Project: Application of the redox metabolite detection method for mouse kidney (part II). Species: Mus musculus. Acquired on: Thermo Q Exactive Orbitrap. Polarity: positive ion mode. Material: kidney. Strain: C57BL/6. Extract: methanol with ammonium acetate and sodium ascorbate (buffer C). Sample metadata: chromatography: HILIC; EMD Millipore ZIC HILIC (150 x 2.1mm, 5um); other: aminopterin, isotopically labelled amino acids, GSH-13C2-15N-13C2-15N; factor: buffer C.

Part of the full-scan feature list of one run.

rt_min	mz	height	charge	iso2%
0.24	74.094	4.5e5	-	-
0.31	151.012	1.3e5	-	-
0.34	75.103	9.3e4	-	-
0.36	149.013	2.2e5	-	-
0.56	74.093	2.0e5	-	-
0.86	124.087	1.0e6	-	-
0.89	74.113	1.0e5	-	-
1.11	234.918	7.7e4	-	-
1.14	74.094	1.9e5	-	-
1.21	74.114	8.6e4	-	-
1.61	146.980	4.0e5	-	-
1.71	889.500	1.9e5	-	-
1.74	88.063	9.1e5	-	-
1.74	867.517	7.7e5	1	-
1.74	339.289	7.5e5	-	-
1.74	575.503	7.2e5	-	-
1.74	930.425	6.8e5	1	-
1.74	603.535	6.2e5	-	-
1.74	860.542	6.1e5	1	-
1.74	866.592	4.5e5	-	-
1.74	387.290	4.2e5	-	-
1.74	778.512	4.2e5	-	-
1.74	361.273	3.5e5	-	-
1.74	771.515	3.3e5	-	-
1.74	832.515	3.3e5	-	-
1.74	98.282	1.5e5	-	-
1.76	788.548	7.4e5	-	-
1.76	885.367	6.2e5	-	-
1.76	599.502	6.1e5	-	-
1.76	576.464	5.4e5	-	-
1.76	834.526	5.1e5	1	-
1.76	537.507	4.9e5	-	-
1.76	876.560	4.9e5	1	-
1.76	651.535	4.5e5	-	-
1.76	902.574	3.8e5	-	-
1.76	625.519	3.5e5	-	-
1.76	624.505	2.2e5	-	-
1.79	902.394	6.9e5	1	-
1.79	900.558	5.7e5	-	-
1.79	517.388	3.7e5	-	-
1.79	518.493	2.7e5	-	-
1.79	408.368	2.3e5	-	-
1.81	716.521	7.1e5	-	-
1.81	776.557	6.6e5	-	-
1.81	788.519	5.4e5	-	-
1.81	489.357	4.8e5	-	-
1.81	752.557	4.1e5	-	-
1.81	92.285	3.9e5	-	-
1.83	89.842	1.1e6	-	-
1.83	391.284	1.1e6	1	-
1.83	89.840	9.3e5	-	-
1.83	536.165	8.2e5	3	-
1.83	88.286	7.9e5	-	-
1.83	436.342	7.9e5	1	-
1.83	90.956	7.0e5	-	-
1.83	87.175	6.9e5	-	-
1.83	610.184	6.6e5	1	48
1.83	92.733	6.5e5	-	-
1.83	762.507	6.1e5	1	-
1.83	92.731	5.9e5	-	-
1.83	741.561	5.8e5	-	-
1.83	90.954	5.8e5	-	-
1.83	89.953	5.2e5	-	-
1.83	399.250	4.4e5	-	-
1.83	90.065	4.4e5	-	-
1.83	92.509	4.0e5	-	-
1.83	685.203	4.0e5	-	-
1.83	87.173	3.8e5	-	-
1.83	201.641	3.8e5	-	-
1.83	92.843	3.7e5	-	-
1.83	84.949	3.7e5	-	-
1.83	90.178	3.7e5	-	-
1.83	92.283	3.6e5	-	-
1.83	87.839	3.6e5	-	-
1.83	755.541	3.5e5	-	-
1.83	86.728	3.4e5	-	-
1.83	85.061	3.3e5	-	-
1.83	92.395	3.3e5	-	-
1.83	84.506	3.2e5	-	-
1.83	85.398	3.2e5	-	-
1.83	85.062	3.0e5	-	-
1.83	92.396	2.6e5	-	-
1.83	92.620	2.5e5	-	-
1.83	89.394	2.5e5	-	-
1.83	452.394	2.3e5	-	-
1.83	84.060	2.3e5	-	-
1.83	85.397	2.2e5	-	-
1.83	738.543	2.0e5	-	-
1.86	84.395	1.1e6	-	-
1.86	822.598	1.1e6	1	-
1.86	763.596	1.0e6	-	-
1.86	778.537	9.9e5	1	-
1.86	744.553	9.4e5	1	-
1.86	742.574	9.3e5	1	-
1.86	820.583	8.3e5	1	-
1.86	839.561	8.3e5	-	-
1.86	858.597	6.8e5	-	-
1.86	528.393	6.7e5	-	-
1.86	90.066	6.4e5	-	-
1.86	740.556	6.2e5	-	-
